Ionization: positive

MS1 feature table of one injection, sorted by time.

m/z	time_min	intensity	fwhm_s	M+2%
130.006	5.23	1.1e1	4	-
158.003	5.23	3.5e1	27	-
416.262	5.23	3.4e1	3	-
401.153	5.25	4.7e1	6	-
235.013	5.25	2.3e1	3	-
289.002	5.26	1.6e1	3	-
858.162	5.27	6.7e1	2	-
875.162	5.27	4.4e1	2	-
841.157	5.27	1.6e1	3	-
141.961	5.29	3.8e1	8	-
149.019	5.29	1.3e1	4	-
588.076	5.29	6.6e1	2	-
1351.296	5.29	5.8e1	3	-
844.150	5.29	1.6e1	3	-
1040.187	5.30	3.9e1	3	-
757.187	5.31	4.6e1	3	-
1321.306	5.31	2.2e1	2	-
741.205	5.31	1.6e1	4	-
523.248	5.31	1.3e1	4	-
1010.219	5.32	2.1e1	3	-
948.447	5.33	2.3e1	5	-
546.047	5.33	2.1e1	5	-
741.186	5.33	2.1e1	4	-
469.035	5.34	3.2e1	6	-
111.986	5.34	1.9e1	5	-
416.269	5.35	5.6e1	3	-
209.153	5.35	3.6e1	3	-
137.098	5.35	3.4e1	3	-
799.160	5.35	3.1e1	4	-
817.396	5.35	1.8e1	4	-
100.510	5.38	1.1e1	5	-
341.139	5.39	1.4e1	4	-
115.968	5.39	1.2e1	5	-
463.117	5.41	3.9e1	3	-
771.199	5.41	1.9e1	3	-
102.016	5.41	1.3e1	4	-
130.969	5.43	5.0e1	5	-
112.013	5.43	2.2e1	3	-
112.957	5.43	1.5e1	4	-
156.966	5.45	1.5e1	3	-
771.224	5.46	2.7e1	3	-
102.013	5.46	1.7e1	5	-
112.019	5.47	2.0e1	6	-
720.218	5.48	3.3e1	5	-
660.183	5.48	2.5e1	4	-
711.205	5.49	3.0e1	2	-
741.194	5.49	2.5e1	5	-
113.965	5.53	6.2e1	87	-
111.019	5.53	5.4e1	49	-
821.264	5.53	2.2e1	4	-
111.981	5.53	1.5e1	7	-
771.196	5.54	5.6e1	4	-
714.192	5.54	3.9e1	2	-
447.212	5.54	1.9e1	4	-
115.968	5.54	1.3e1	6	-
671.195	5.55	6.8e1	3	-
609.272	5.55	2.3e1	3	-
987.271	5.55	1.2e1	3	-
711.192	5.56	1.7e1	4	-
823.557	5.56	1.4e1	4	-
987.472	5.56	1.2e1	4	-
835.252	5.57	6.3e1	3	-
715.183	5.57	4.3e1	3	-
141.960	5.58	4.5e1	24	-
299.233	5.58	1.4e1	3	-
112.960	5.59	1.2e1	2	-
114.972	5.62	1.4e1	5	-
112.018	5.62	2.2e1	7	-
468.238	5.64	2.2e1	4	-
115.963	5.64	1.9e1	3	-
112.956	5.65	1.5e1	4	-
158.002	5.66	2.6e1	11	-
599.301	5.67	4.4e1	4	-
830.188	5.67	1.6e1	5	-
766.281	5.67	2.3e1	3	-
141.956	5.68	4.2e1	6	-
169.979	5.68	1.7e1	7	-
815.207	5.68	1.7e1	6	-
859.187	5.70	3.1e1	3	-
115.967	5.70	1.7e1	8	-
130.005	5.70	1.4e1	4	-
659.157	5.71	5.1e1	2	-
741.194	5.72	4.1e1	5	-
186.960	5.72	3.2e1	7	-
711.192	5.72	2.4e1	5	-
331.076	5.72	1.8e1	4	-
580.143	5.74	3.2e1	3	-
494.133	5.74	1.7e1	4	-
100.508	5.74	1.5e1	13	-
128.952	5.76	5.2e1	40	-
1053.937	5.78	1.2e1	5	-
1049.397	5.80	1.4e1	5	-
186.958	5.81	3.4e1	5	-
1312.507	5.81	2.2e1	3	-
407.168	5.83	3.3e1	3	-
112.018	5.83	2.0e1	9	-
110.019	5.83	1.9e1	13	-
145.933	5.83	1.3e1	5	-
1126.307	5.85	2.2e1	3	-
1211.631	5.85	1.4e1	3	-
130.008	5.85	1.2e1	5	-
102.013	5.87	1.6e1	6	-
113.965	5.88	6.7e1	24	-
111.982	5.89	2.4e1	5	-
775.200	5.89	5.1e1	4	-
158.001	5.89	2.5e1	3	-
121.028	5.91	3.6e1	3	-
497.230	5.91	1.8e1	3	-
169.980	5.91	1.2e1	3	-
100.509	5.91	1.1e1	3	-
237.957	5.92	6.9e1	3	-
329.983	5.92	6.5e1	3	-
515.243	5.92	4.2e1	3	-
1287.480	5.93	1.7e1	8	-
689.200	5.94	6.4e1	3	-
341.130	5.94	3.4e1	3	-
1280.784	5.94	1.3e1	6	-
130.008	5.94	1.2e1	4	-
527.144	5.95	3.1e1	3	-
128.954	5.98	5.1e1	5	-
186.955	5.98	3.0e1	5	-
112.015	6.01	2.9e1	5	-
145.934	6.02	1.5e1	6	-
130.967	6.04	6.0e1	34	-
112.955	6.04	1.2e1	5	-
130.010	6.05	1.3e1	9	-
631.162	6.06	4.6e1	5	-
158.005	6.08	2.9e1	12	-
1001.239	6.08	1.4e1	4	-
331.081	6.11	5.6e1	6	-
515.116	6.11	1.3e1	4	-
159.966	6.11	1.1e1	5	-
527.158	6.12	4.0e1	6	-
112.013	6.12	2.0e1	5	-
509.142	6.13	2.1e1	5	-
629.138	6.14	4.6e1	3	-
186.959	6.14	3.9e1	9	-
182.977	6.14	1.3e1	3	-
1048.490	6.15	2.3e1	4	-
112.957	6.15	1.2e1	6	-
111.019	6.16	5.8e1	26	-
115.965	6.16	1.7e1	9	-
112.018	6.21	3.0e1	3	-
143.960	6.21	1.1e1	5	-
102.015	6.22	1.3e1	6	-
113.965	6.22	6.5e1	50	-
823.318	6.23	3.0e1	2	-
158.001	6.24	2.7e1	7	-
659.187	6.25	4.1e1	4	-
186.955	6.27	3.6e1	8	-
316.155	6.27	2.5e1	3	-
115.075	6.27	2.4e1	3	-
112.015	6.27	2.6e1	8	-
331.080	6.29	5.8e1	4	-
509.140	6.30	6.1e1	2	-
430.129	6.32	6.1e1	5	-
301.256	6.33	4.6e1	3	-
643.351	6.33	2.0e1	4	-
145.927	6.33	1.2e1	6	-
481.313	6.33	6.5e1	3	-
159.966	6.33	1.2e1	5	-
478.149	6.38	3.6e1	4	-
447.221	6.38	2.9e1	4	-
442.264	6.38	2.9e1	3	-
102.010	6.38	1.1e1	7	-
575.181	6.40	1.2e1	3	-
547.291	6.41	4.9e1	3	-
762.216	6.41	2.2e1	3	-
255.210	6.42	2.7e1	3	-
154.989	6.42	1.7e1	5	-
130.967	6.43	5.8e1	23	-
115.965	6.43	1.7e1	6	-
110.016	6.44	2.0e1	16	-
110.021	6.45	1.9e1	6	-
729.193	6.47	6.2e1	3	-
111.986	6.47	2.3e1	13	-
102.012	6.47	1.5e1	4	-
141.960	6.49	6.0e1	40	-
128.953	6.49	5.6e1	31	-
111.982	6.49	2.4e1	14	-
166.091	6.49	2.3e1	3	-
895.246	6.49	2.2e1	4	-
159.970	6.49	1.2e1	2	-
158.000	6.53	3.1e1	8	-
130.966	6.58	5.5e1	11	-
158.006	6.58	2.9e1	6	-
100.507	6.58	1.4e1	9	-
130.010	6.61	1.8e1	24	-
102.088	6.61	1.1e1	9	-
531.288	6.62	1.4e1	4	-
143.042	6.62	1.1e1	3	-
567.313	6.63	4.1e1	4	-
301.249	6.64	3.1e1	5	-
158.001	6.64	2.7e1	8	-
114.968	6.66	1.2e1	3	-
141.959	6.67	5.4e1	11	-
184.982	6.69	1.3e1	4	-
102.012	6.71	1.6e1	9	-
111.984	6.72	2.6e1	11	-
149.955	6.73	1.1e1	7	-
